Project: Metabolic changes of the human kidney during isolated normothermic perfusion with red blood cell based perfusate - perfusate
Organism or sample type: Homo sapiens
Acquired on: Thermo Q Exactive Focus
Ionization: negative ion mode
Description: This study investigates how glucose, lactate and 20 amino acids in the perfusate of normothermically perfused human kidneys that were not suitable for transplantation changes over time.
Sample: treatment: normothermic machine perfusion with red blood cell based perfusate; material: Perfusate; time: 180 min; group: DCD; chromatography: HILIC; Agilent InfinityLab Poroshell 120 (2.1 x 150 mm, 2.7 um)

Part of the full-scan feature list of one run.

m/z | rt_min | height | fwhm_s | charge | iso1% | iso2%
86.000 | 0.28 | 4.8e6 | 1 | - | - | -
124.984 | 0.28 | 1.7e6 | 1 | - | - | -
115.921 | 0.28 | 1.3e6 | 1 | - | - | -
114.936 | 0.28 | 1.2e6 | 1 | - | - | -
166.014 | 0.28 | 3.8e5 | 1 | - | - | -
248.973 | 0.28 | 7.0e7 | 1 | - | - | -
161.913 | 0.28 | 1.7e7 | 1 | - | - | -
116.928 | 0.28 | 1.6e7 | 1 | - | - | -
134.895 | 0.28 | 6.1e6 | 3 | - | - | -
216.854 | 0.28 | 4.4e6 | 1 | - | - | -
117.929 | 0.28 | 1.9e6 | 1 | - | - | -
136.892 | 0.28 | 1.7e6 | 3 | - | - | -
349.074 | 0.28 | 1.6e6 | 2 | 1 | 9 | 6
217.854 | 0.28 | 9.4e5 | 1 | - | - | -
105.989 | 0.28 | 8.7e5 | 1 | - | - | -
114.934 | 0.28 | 6.6e5 | 1 | - | - | -
135.895 | 0.28 | 6.1e5 | 3 | - | - | -
111.020 | 0.28 | 5.1e5 | 1 | - | - | -
118.927 | 0.28 | 4.4e5 | 1 | - | - | -
132.900 | 0.28 | 3.4e5 | 3 | - | - | -
404.014 | 0.28 | 3.3e5 | 2 | - | - | -
146.966 | 0.29 | 2.6e6 | 6 | - | - | -
182.093 | 0.29 | 9.6e5 | 72 | - | - | -
118.030 | 0.30 | 2.7e5 | 2 | - | - | -
121.029 | 0.30 | 1.9e6 | 2 | 1 | 8 | -
185.061 | 0.30 | 1.3e6 | 2 | 1 | 12 | -
213.056 | 0.30 | 1.3e6 | 2 | 1 | 12 | 15
305.082 | 0.30 | 7.6e5 | 2 | 1 | 20 | -
151.040 | 0.30 | 5.8e5 | 2 | 1 | 9 | -
229.051 | 0.30 | 4.3e5 | 2 | 1 | 10 | -
137.024 | 0.30 | 3.7e5 | 2 | - | - | -
197.061 | 0.30 | 2.9e5 | 2 | - | - | -
194.906 | 0.43 | 2.3e6 | 73 | - | - | -
195.906 | 0.44 | 3.6e5 | 73 | - | - | -
239.067 | 1.03 | 1.7e6 | 4 | 1 | 10 | 1
206.942 | 1.07 | 3.0e5 | 74 | - | - | -
230.997 | 1.09 | 2.6e5 | 4 | 1 | 8 | -
265.148 | 1.10 | 5.6e5 | 4 | 1 | 14 | 4
339.199 | 1.13 | 2.9e5 | 5 | 1 | 20 | -
279.102 | 1.13 | 6.6e5 | 4 | 1 | 17 | -
325.184 | 1.13 | 6.4e5 | 5 | 1 | 17 | 4
187.007 | 1.15 | 8.0e5 | 3 | 1 | 6 | 4
311.168 | 1.15 | 6.0e5 | 4 | 1 | 17 | 4
172.991 | 1.16 | 3.1e5 | 3 | 1 | 7 | 6
205.160 | 1.27 | 3.5e5 | 16 | 1 | 14 | -
313.078 | 1.29 | 6.4e6 | 6 | 1 | 23 | 13
91.022 | 1.29 | 2.9e5 | 6 | - | - | -
112.986 | 1.31 | 6.9e5 | 27 | - | - | -
239.060 | 1.32 | 1.3e7 | 14 | - | - | -
240.059 | 1.32 | 2.0e6 | 13 | 1 | 8 | 4
241.056 | 1.32 | 1.3e6 | 13 | 1 | 2 | 1
160.935 | 1.34 | 3.5e5 | 38 | - | - | -
276.000 | 1.34 | 3.4e5 | 3 | 1 | 9 | 10
224.062 | 1.36 | 1.1e6 | 9 | 2 | 20 | -
239.129 | 1.37 | 3.8e5 | 4 | 1 | 13 | -
225.062 | 1.41 | 2.7e6 | 6 | 1 | 3 | 5
230.013 | 1.41 | 4.5e5 | 6 | 1 | 10 | -
171.139 | 1.41 | 4.2e6 | 7 | 1 | 10 | -
303.233 | 1.43 | 1.6e6 | 5 | 1 | 20 | -
327.233 | 1.43 | 5.9e5 | 5 | 1 | 24 | -
241.039 | 1.43 | 6.5e5 | 6 | - | - | -
123.056 | 1.43 | 3.5e5 | 74 | - | - | -
305.248 | 1.43 | 2.6e5 | 5 | 1 | 25 | -
309.280 | 1.45 | 3.4e5 | 6 | 1 | 29 | -
283.264 | 1.46 | 3.2e7 | 4 | 1 | 20 | 2
281.248 | 1.46 | 2.5e7 | 4 | 1 | 20 | -
109.041 | 1.46 | 5.7e5 | 74 | - | - | -
187.007 | 1.46 | 4.4e5 | 12 | 1 | 9 | -
379.252 | 1.46 | 3.6e5 | 3 | 1 | 25 | -
377.236 | 1.46 | 2.5e5 | 4 | 1 | 23 | -
269.248 | 1.47 | 8.7e5 | 3 | 1 | 19 | -
279.233 | 1.47 | 8.0e6 | 3 | 1 | 19 | -
351.220 | 1.47 | 5.7e5 | 2 | 1 | 14 | -
138.013 | 1.47 | 5.3e5 | 77 | - | - | -
315.058 | 1.47 | 2.9e5 | 5 | 1 | 22 | 77
276.001 | 1.47 | 2.8e5 | 5 | - | - | -
255.233 | 1.48 | 5.4e7 | 3 | 1 | 18 | 1
165.041 | 1.48 | 9.6e6 | 8 | 1 | 4 | 6
223.028 | 1.48 | 4.1e6 | 7 | 1 | 3 | 9
297.047 | 1.48 | 1.4e6 | 14 | - | - | -
166.040 | 1.48 | 9.1e5 | 17 | 1 | 6 | 6
241.217 | 1.48 | 8.6e5 | 3 | 1 | 15 | -
149.072 | 1.48 | 7.7e5 | 52 | - | - | -
315.254 | 1.48 | 7.1e5 | 2 | 1 | 24 | 31
163.088 | 1.48 | 6.8e5 | 74 | 1 | 9 | -
371.066 | 1.48 | 6.0e5 | 8 | 1 | 29 | -
149.009 | 1.48 | 5.9e5 | 16 | - | - | -
224.027 | 1.48 | 4.9e5 | 7 | - | - | -
300.025 | 1.48 | 3.4e5 | 3 | - | - | -
343.285 | 1.48 | 2.7e5 | 3 | - | - | -
298.046 | 1.48 | 2.6e5 | 7 | - | - | -
277.144 | 1.48 | 7.5e6 | 2 | 1 | 15 | 1
227.202 | 1.48 | 2.0e6 | 2 | 1 | 13 | -
299.026 | 1.48 | 1.8e6 | 3 | - | - | -
225.008 | 1.48 | 1.2e6 | 4 | - | - | -
373.045 | 1.48 | 7.7e5 | 6 | 1 | 29 | 17
350.358 | 1.48 | 7.6e5 | 2 | 1 | 15 | -
447.064 | 1.48 | 4.0e5 | 5 | 1 | 33 | 23
327.254 | 1.48 | 3.7e5 | 2 | 1 | 17 | -
510.611 | 1.48 | 3.5e5 | 2 | - | - | -
151.051 | 1.48 | 3.5e5 | 24 | - | - | -
251.352 | 1.48 | 3.5e5 | 2 | - | - | -
254.371 | 1.49 | 1.1e8 | 2 | 1 | 15 | 1
253.365 | 1.49 | 2.5e7 | 2 | - | - | -
314.392 | 1.49 | 3.7e6 | 2 | 1 | 16 | 13
293.176 | 1.49 | 3.7e6 | 2 | 1 | 15 | -
252.359 | 1.49 | 3.4e6 | 2 | - | - | -
199.170 | 1.49 | 2.7e6 | 2 | 1 | 13 | -
416.063 | 1.49 | 1.6e6 | 3 | 1 | 10 | -
313.386 | 1.49 | 7.6e5 | 2 | - | - | -
297.243 | 1.49 | 7.3e5 | 2 | 1 | 18 | -
300.376 | 1.49 | 6.3e5 | 2 | 1 | 18 | -
509.749 | 1.49 | 5.6e5 | 1 | 1 | 29 | -
595.494 | 1.49 | 5.4e5 | 2 | 1 | 36 | -
171.103 | 1.49 | 4.0e5 | 3 | - | - | -
453.177 | 1.49 | 3.9e5 | 2 | 1 | 34 | -
185.155 | 1.49 | 3.9e5 | 2 | - | - | -
336.374 | 1.49 | 3.8e5 | 2 | 1 | 21 | -
448.089 | 1.49 | 3.5e5 | 2 | 1 | 13 | -
467.375 | 1.49 | 3.4e5 | 2 | 1 | 22 | -
213.186 | 1.49 | 3.3e5 | 2 | - | - | -
356.171 | 1.49 | 3.3e5 | 2 | 1 | 19 | -
299.259 | 1.49 | 3.2e5 | 2 | - | - | -
269.212 | 1.49 | 2.8e5 | 2 | - | - | -
445.332 | 1.49 | 2.7e5 | 2 | 1 | 26 | -
271.228 | 1.49 | 2.6e5 | 2 | 1 | 19 | -
238.343 | 1.49 | 2.5e5 | 2 | - | - | -
157.123 | 1.49 | 5.0e6 | 3 | 1 | 9 | -
73.029 | 1.49 | 1.2e6 | 96 | - | - | -
353.067 | 1.49 | 8.9e5 | 4 | 1 | 11 | -
389.044 | 1.49 | 5.0e5 | 2 | 1 | 14 | 38
593.478 | 1.49 | 3.5e5 | 2 | 1 | 38 | -
129.056 | 1.52 | 1.5e6 | 16 | - | - | -
167.020 | 1.53 | 2.5e5 | 12 | - | - | -
166.054 | 1.54 | 1.1e6 | 16 | - | - | -
108.996 | 1.55 | 3.2e5 | 12 | - | - | -
346.099 | 1.56 | 4.5e6 | 16 | 1 | 12 | 7
169.017 | 1.56 | 2.9e5 | 26 | - | - | -
84.009 | 1.57 | 5.1e5 | 15 | - | - | -
155.874 | 1.59 | 4.7e5 | 22 | - | - | -
157.872 | 1.59 | 2.5e5 | 19 | - | - | -
120.038 | 1.60 | 5.8e5 | 24 | - | - | -
251.879 | 1.60 | 2.8e5 | 11 | - | - | -
89.024 | 1.64 | 5.1e5 | 32 | - | - | -
158.939 | 1.64 | 4.9e5 | 32 | - | - | -
159.102 | 1.65 | 6.8e5 | 6 | 1 | 8 | -
133.051 | 1.65 | 3.2e5 | 15 | - | - | -
156.991 | 1.65 | 2.8e5 | 20 | - | - | -
141.017 | 1.67 | 8.3e6 | 19 | 1 | 5 | -
146.966 | 1.67 | 2.1e6 | 22 | - | - | -
127.001 | 1.67 | 2.6e5 | 15 | - | - | -
228.873 | 1.69 | 2.6e5 | 17 | - | - | -
243.899 | 1.71 | 4.9e5 | 3 | - | - | -
216.880 | 1.71 | 3.0e5 | 4 | - | - | -
134.865 | 1.72 | 5.6e5 | 10 | - | - | -
191.858 | 1.72 | 4.9e5 | 7 | - | - | -
189.861 | 1.74 | 6.2e5 | 7 | - | - | -
132.868 | 1.76 | 7.5e5 | 12 | - | - | -
135.895 | 1.79 | 1.8e6 | 9 | - | - | -
389.044 | 1.79 | 1.1e6 | 7 | 1 | 13 | 34
162.842 | 1.79 | 7.3e5 | 7 | - | - | -
164.839 | 1.79 | 7.3e5 | 7 | - | - | -
134.895 | 1.80 | 1.7e7 | 9 | - | - | -
136.892 | 1.80 | 5.1e6 | 9 | - | - | -
132.900 | 1.80 | 9.9e5 | 9 | - | - | -
166.835 | 1.80 | 3.1e5 | 7 | - | - | -
137.892 | 1.81 | 4.3e5 | 9 | 1 | 5 | -
182.093 | 1.87 | 6.9e5 | 76 | 1 | 8 | -
161.913 | 1.87 | 2.6e5 | 12 | - | - | -
115.921 | 1.89 | 2.8e6 | 8 | 1 | 12 | 3
130.944 | 1.89 | 2.1e6 | 7 | - | - | -
132.923 | 1.90 | 4.3e5 | 7 | - | - | -
165.019 | 1.91 | 1.4e6 | 33 | - | - | -
118.927 | 1.94 | 3.2e5 | 10 | - | - | -
155.002 | 1.97 | 5.1e6 | 9 | 1 | 2 | -
121.031 | 1.97 | 3.7e5 | 10 | - | - | -
339.199 | 1.97 | 2.6e5 | 9 | - | - | -
311.168 | 1.99 | 4.6e5 | 9 | 1 | 20 | -
325.184 | 1.99 | 4.6e5 | 9 | 1 | 20 | -
377.236 | 1.99 | 3.8e5 | 2 | 1 | 21 | -
303.233 | 1.99 | 3.1e5 | 2 | 1 | 22 | -
311.295 | 1.99 | 3.0e5 | 2 | 1 | 20 | -
283.264 | 2.00 | 2.4e7 | 2 | 1 | 20 | 2
116.928 | 2.00 | 1.1e7 | 10 | - | - | -
281.248 | 2.00 | 7.8e6 | 2 | 1 | 18 | -
279.233 | 2.00 | 1.8e6 | 2 | 1 | 17 | -
319.241 | 2.00 | 1.4e6 | 2 | 1 | 18 | 31
117.929 | 2.00 | 1.3e6 | 10 | 1 | 8 | -
379.252 | 2.00 | 1.1e6 | 2 | 1 | 19 | -
224.062 | 2.00 | 6.2e5 | 2 | 2 | 18 | -
317.225 | 2.00 | 5.3e5 | 2 | 1 | 22 | 33
114.934 | 2.00 | 5.0e5 | 10 | - | - | -
345.281 | 2.00 | 3.2e5 | 2 | 1 | 19 | -
265.148 | 2.00 | 2.6e5 | 9 | - | - | -
255.233 | 2.00 | 3.9e7 | 2 | 1 | 18 | 1
253.217 | 2.00 | 1.8e6 | 2 | 1 | 14 | -
351.220 | 2.00 | 1.7e6 | 2 | 1 | 17 | -
291.209 | 2.00 | 1.1e6 | 2 | 1 | 18 | 30
269.248 | 2.00 | 9.3e5 | 2 | 1 | 18 | -
315.254 | 2.00 | 5.3e5 | 2 | 1 | 30 | 93
225.008 | 2.00 | 2.9e5 | 2 | - | - | -
267.233 | 2.00 | 2.5e5 | 2 | 1 | 19 | -
254.371 | 2.01 | 2.3e7 | 2 | 1 | 15 | 1
253.365 | 2.01 | 5.3e6 | 2 | - | - | -
241.217 | 2.01 | 1.5e6 | 2 | 1 | 15 | -
151.051 | 2.01 | 1.1e6 | 3 | 1 | 7 | -
350.359 | 2.01 | 9.8e5 | 2 | 1 | 15 | -
314.392 | 2.01 | 7.8e5 | 2 | 1 | 17 | 43
252.359 | 2.01 | 6.6e5 | 2 | - | - | -
278.995 | 2.01 | 4.8e5 | 2 | - | - | -
290.348 | 2.01 | 3.8e5 | 2 | 1 | 14 | 34
87.009 | 2.01 | 3.1e6 | 9 | 1 | 3 | -
227.202 | 2.01 | 2.4e6 | 2 | 1 | 13 | -
130.957 | 2.01 | 1.2e6 | 10 | - | - | -
94.981 | 2.01 | 7.4e5 | 9 | - | - | -
80.917 | 2.01 | 7.3e5 | 10 | - | - | -
78.919 | 2.01 | 6.5e5 | 10 | - | - | -
132.954 | 2.01 | 4.3e5 | 10 | - | - | -
115.040 | 2.01 | 3.3e5 | 11 | - | - | -
229.058 | 2.01 | 2.9e5 | 2 | 1 | 12 | -
322.055 | 2.02 | 4.0e6 | 10 | 1 | 8 | 39
130.974 | 2.02 | 3.3e6 | 3 | 1 | 2 | 7
92.928 | 2.02 | 1.9e6 | 124 | - | - | -
199.170 | 2.02 | 8.7e5 | 3 | 1 | 11 | -
152.884 | 2.02 | 2.6e5 | 17 | - | - | -
96.970 | 2.03 | 1.3e6 | 83 | - | - | -
94.925 | 2.03 | 1.3e6 | 124 | - | - | -
277.144 | 2.03 | 1.2e6 | 3 | 1 | 15 | -
119.947 | 2.03 | 6.1e5 | 21 | - | - | -
98.967 | 2.03 | 5.2e5 | 75 | - | - | -
380.014 | 2.03 | 3.4e5 | 5 | 1 | 12 | 87
150.887 | 2.03 | 2.5e5 | 15 | - | - | -
171.139 | 2.04 | 1.0e6 | 4 | 1 | 11 | -
157.123 | 2.05 | 5.3e6 | 4 | 1 | 9 | -
143.108 | 2.05 | 3.5e6 | 6 | 1 | 8 | -
129.056 | 2.06 | 2.5e6 | 5 | 1 | 6 | -
293.176 | 2.06 | 6.2e5 | 3 | 1 | 19 | -
149.108 | 2.06 | 2.5e5 | 72 | - | - | -
416.063 | 2.08 | 4.0e5 | 6 | 1 | 12 | -
389.044 | 2.11 | 4.0e6 | 6 | 1 | 13 | 35
353.067 | 2.11 | 1.6e6 | 6 | 1 | 12 | 4
309.077 | 2.11 | 2.9e5 | 6 | 1 | 11 | -
129.092 | 2.12 | 7.7e5 | 8 | 1 | 7 | -
101.061 | 2.13 | 2.7e5 | 11 | - | - | -
194.906 | 2.14 | 1.9e6 | 25 | - | - | -
195.906 | 2.15 | 2.8e5 | 24 | - | - | -
132.868 | 2.20 | 8.0e5 | 74 | - | - | -
115.076 | 2.25 | 6.8e5 | 20 | - | - | -
134.865 | 2.25 | 6.5e5 | 63 | - | - | -
135.031 | 2.27 | 1.7e6 | 13 | 1 | 4 | -
124.991 | 2.82 | 3.9e5 | 46 | - | - | -
151.026 | 3.13 | 3.0e6 | 30 | 1 | 5 | -
135.031 | 3.21 | 3.3e6 | 28 | 1 | 5 | -
171.008 | 3.21 | 7.8e5 | 28 | 1 | 6 | 33
125.946 | 3.39 | 6.4e5 | 46 | - | - | -
123.949 | 3.40 | 6.2e5 | 44 | - | - | -
74.940 | 3.40 | 3.4e5 | 50 | - | - | -
89.970 | 3.41 | 8.9e5 | 48 | - | - | -
197.973 | 3.42 | 1.1e6 | 41 | - | - | -
193.979 | 3.43 | 1.7e6 | 40 | - | - | -
195.976 | 3.44 | 2.3e6 | 40 | - | - | -
142.973 | 3.45 | 3.6e6 | 47 | - | - | -
140.976 | 3.45 | 3.6e6 | 46 | - | - | -
144.970 | 3.45 | 1.2e6 | 44 | - | - | -
198.954 | 3.45 | 4.3e5 | 56 | - | - | -
70.946 | 3.46 | 2.1e6 | 53 | - | - | -
72.943 | 3.46 | 1.7e6 | 55 | - | - | -
87.973 | 3.46 | 1.2e6 | 47 | - | - | -
106.923 | 3.46 | 3.5e5 | 44 | - | - | -
108.920 | 3.48 | 3.7e5 | 45 | - | - | -
330.919 | 3.49 | 4.1e5 | 53 | 1 | 23 | -
158.939 | 3.61 | 6.6e5 | 87 | - | - | -
208.934 | 3.65 | 5.1e5 | 76 | - | - | -
150.025 | 3.69 | 9.8e5 | 32 | - | - | -
164.839 | 3.69 | 7.5e5 | 34 | - | - | -
162.842 | 3.69 | 7.0e5 | 45 | - | - | -
220.971 | 3.69 | 6.2e5 | 84 | - | - | -
166.835 | 3.69 | 3.3e5 | 34 | - | - | -
148.028 | 3.70 | 2.8e6 | 32 | - | - | -
321.041 | 3.70 | 4.0e5 | 21 | - | - | -
488.999 | 3.70 | 6.8e5 | 19 | 1 | 17 | 44
252.941 | 3.70 | 4.5e5 | 66 | - | - | -
174.964 | 3.86 | 6.2e5 | 28 | - | - | -
159.939 | 3.86 | 5.1e5 | 32 | - | - | -
238.913 | 3.86 | 4.7e5 | 24 | - | - | -
160.935 | 3.91 | 1.9e6 | 30 | - | - | -
112.052 | 4.00 | 3.7e6 | 30 | 1 | 4 | 1
146.046 | 4.10 | 3.7e5 | 55 | - | - | -
199.038 | 4.16 | 4.0e5 | 33 | - | - | -
134.895 | 4.18 | 1.3e7 | 60 | - | - | -
136.892 | 4.18 | 3.6e6 | 58 | - | - | -
132.900 | 4.20 | 7.3e5 | 56 | - | - | -
119.947 | 4.21 | 5.6e5 | 63 | - | - | -
137.892 | 4.22 | 3.1e5 | 55 | 1 | 5 | -
135.895 | 4.24 | 1.4e6 | 59 | - | - | -
135.971 | 4.24 | 4.2e5 | 361 | - | - | -
146.966 | 4.34 | 2.9e6 | 147 | - | - | -
189.861 | 4.38 | 3.3e5 | 87 | - | - | -
191.858 | 4.42 | 2.6e5 | 79 | - | - | -
109.041 | 4.90 | 3.7e5 | 400 | - | - | -
112.986 | 4.91 | 3.0e5 | 114 | - | - | -
216.880 | 5.10 | 3.9e5 | 147 | - | - | -
245.895 | 5.23 | 3.4e5 | 138 | - | - | -
243.899 | 5.25 | 9.0e5 | 139 | - | - | -
158.072 | 5.45 | 8.6e5 | 440 | - | - | -
133.077 | 5.51 | 4.6e5 | 280 | - | - | -
146.983 | 5.57 | 4.5e5 | 61 | - | - | -
185.012 | 5.62 | 2.7e5 | 50 | - | - | -
91.028 | 5.63 | 3.6e5 | 47 | - | - | -
89.024 | 5.67 | 5.4e7 | 54 | - | - | -
187.042 | 5.69 | 1.2e7 | 39 | 1 | 6 | -
186.045 | 5.69 | 2.9e6 | 38 | - | - | -
186.104 | 5.69 | 2.1e6 | 425 | - | - | -
171.027 | 5.69 | 7.8e5 | 62 | - | - | -
376.110 | 5.70 | 3.1e5 | 50 | - | - | -
201.038 | 5.71 | 9.4e5 | 39 | 1 | 7 | -
90.028 | 5.74 | 1.9e6 | 53 | - | - | -
147.093 | 5.88 | 1.1e6 | 341 | - | - | -
200.119 | 5.88 | 6.4e5 | 440 | - | - | -
163.088 | 5.88 | 5.1e5 | 324 | - | - | -
214.135 | 5.88 | 3.3e5 | 432 | - | - | -
149.072 | 5.88 | 4.4e5 | 329 | - | - | -
103.040 | 6.81 | 5.9e5 | 49 | - | - | -
277.073 | 7.16 | 4.4e5 | 51 | - | - | -
115.007 | 7.25 | 9.6e5 | 131 | - | - | -
186.103 | 7.38 | 1.7e6 | 1 | - | - | -
186.103 | 7.48 | 1.7e6 | 6 | - | - | -
127.001 | 7.52 | 2.5e5 | 93 | - | - | -
112.985 | 7.59 | 2.9e5 | 131 | - | - | -
186.103 | 7.60 | 1.7e6 | 207 | - | - | -
278.981 | 7.60 | 9.9e5 | 68 | - | - | -
225.061 | 7.65 | 7.1e5 | 40 | - | - | -
71.014 | 7.69 | 3.2e5 | 15 | - | - | -
242.052 | 7.80 | 6.5e6 | 63 | 1 | 7 | -
359.119 | 7.80 | 1.1e6 | 40 | 1 | 14 | -
143.035 | 7.81 | 8.5e5 | 62 | - | - | -
367.105 | 7.85 | 1.6e6 | 40 | - | - | -
180.059 | 7.85 | 8.5e5 | 57 | - | - | -
366.109 | 7.85 | 3.6e5 | 41 | - | - | -
218.033 | 7.85 | 3.0e5 | 56 | - | - | -
160.935 | 7.85 | 2.5e5 | 123 | - | - | -
249.095 | 7.87 | 3.1e5 | 64 | - | - | -
179.056 | 7.87 | 1.2e7 | 60 | - | - | -
71.014 | 7.88 | 3.6e5 | 13 | - | - | -
239.077 | 7.90 | 7.8e6 | 57 | 1 | 9 | -
264.072 | 7.90 | 3.4e5 | 36 | - | - | -
161.045 | 7.91 | 1.5e6 | 58 | - | - | -
158.939 | 7.93 | 4.3e5 | 71 | - | - | -
84.009 | 7.93 | 3.4e5 | 84 | - | - | -
112.985 | 7.93 | 3.1e5 | 12 | - | - | -
215.033 | 7.94 | 1.5e7 | 58 | 1 | 6 | 33
222.076 | 7.94 | 7.3e5 | 48 | 1 | 7 | 28
113.024 | 7.95 | 8.5e5 | 58 | - | - | -
269.088 | 8.02 | 5.2e5 | 93 | - | - | -
246.121 | 8.02 | 4.3e5 | 53 | - | - | -
71.014 | 8.05 | 3.6e5 | 12 | - | - | -
101.024 | 8.09 | 9.6e5 | 63 | - | - | -
167.021 | 8.11 | 5.1e6 | 14 | 1 | 6 | -
182.032 | 8.15 | 2.7e5 | 16 | - | - | -
71.014 | 8.21 | 3.2e5 | 7 | - | - | -
369.121 | 8.23 | 2.0e6 | 23 | - | - | -
146.046 | 8.26 | 1.6e6 | 8 | 1 | 5 | -
217.048 | 8.29 | 5.9e6 | 34 | 1 | 6 | 33
241.093 | 8.29 | 1.4e6 | 28 | - | - | -
128.035 | 8.29 | 1.2e6 | 8 | 1 | 6 | -
368.124 | 8.29 | 4.9e5 | 26 | - | - | -
181.072 | 8.32 | 1.4e7 | 30 | 1 | 7 | -
244.067 | 8.32 | 4.0e6 | 33 | 1 | 6 | -
371.136 | 8.32 | 1.2e6 | 18 | - | - | -
370.140 | 8.32 | 2.9e5 | 18 | - | - | -
370.124 | 8.32 | 2.5e5 | 23 | - | - | -
171.066 | 8.39 | 1.1e6 | 6 | 1 | 9 | -
164.072 | 8.42 | 3.6e6 | 30 | 1 | 10 | -
185.057 | 8.42 | 4.6e5 | 9 | 1 | 8 | -
103.004 | 8.47 | 3.8e5 | 16 | - | - | -
285.045 | 8.47 | 3.4e5 | 32 | - | - | -
130.087 | 8.60 | 7.7e6 | 23 | - | - | -
131.091 | 8.63 | 5.1e5 | 21 | - | - | -
132.868 | 8.84 | 1.2e6 | 158 | - | - | -
134.865 | 8.84 | 1.2e6 | 133 | - | - | -
123.022 | 8.84 | 4.2e5 | 34 | - | - | -
136.863 | 8.86 | 2.8e5 | 146 | - | - | -
203.082 | 8.88 | 2.6e6 | 14 | 1 | 11 | -
146.046 | 8.89 | 3.1e5 | 13 | 1 | 6 | -
176.093 | 8.95 | 2.7e5 | 18 | - | - | -
148.044 | 9.08 | 1.6e6 | 21 | - | - | -
146.966 | 9.45 | 2.1e6 | 96 | - | - | -
180.066 | 9.47 | 5.8e6 | 15 | - | - | -
229.119 | 9.47 | 2.6e5 | 42 | - | - | -
116.072 | 9.50 | 2.8e6 | 19 | - | - | -
208.985 | 9.53 | 2.6e5 | 13 | - | - | -
124.007 | 9.54 | 1.2e6 | 14 | 1 | 2 | -
114.056 | 9.68 | 8.5e5 | 15 | - | - | -
127.001 | 9.75 | 7.4e5 | 59 | - | - | -
128.035 | 9.79 | 4.3e5 | 62 | - | - | -
156.991 | 9.91 | 4.9e5 | 113 | - | - | -
172.958 | 9.91 | 4.3e5 | 95 | - | - | -
141.017 | 9.91 | 1.3e7 | 110 | 1 | 5 | -
231.023 | 9.91 | 3.6e5 | 35 | - | - | -
234.976 | 10.09 | 3.1e5 | 70 | - | - | -
